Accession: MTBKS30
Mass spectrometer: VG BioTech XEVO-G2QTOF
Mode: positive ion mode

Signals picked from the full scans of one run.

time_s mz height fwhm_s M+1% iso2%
662 226.179 4.1e1 4 - -
663 124.113 1.2e2 6 - -
678 106.903 1.4e2 4 - -
755 224.167 1.1e2 5 - -
760 149.929 1.4e2 5 - -
798 141.958 8.5e1 3 - -
805 141.960 6.1e1 4 - -
812 97.969 1.5e2 11 - -
816 141.953 7.5e1 4 - -
816 97.964 7.3e1 4 - -
820 96.960 2.9e1 7 - -
822 97.968 1.9e2 2 - -
823 98.971 6.1e1 2 - -
824 97.962 4.7e1 2 - -
825 141.960 1.5e2 4 - -
830 141.962 5.8e1 7 - -
834 97.970 8.8e1 2 - -
844 141.958 1.5e2 2 - -
845 141.962 3.5e1 4 - -
847 98.963 3.8e1 3 - -
853 141.959 1.0e2 4 - -
855 97.966 9.3e1 6 - -
856 97.968 1.1e2 5 - -
860 97.968 1.1e2 2 - -
868 97.970 6.3e1 2 - -
868 141.959 9.3e1 5 - -
871 97.967 1.2e2 2 - -
877 97.966 1.1e2 2 - -
881 141.958 8.9e1 1 - -
886 141.958 7.9e1 2 - -
898 141.956 1.2e2 3 - -
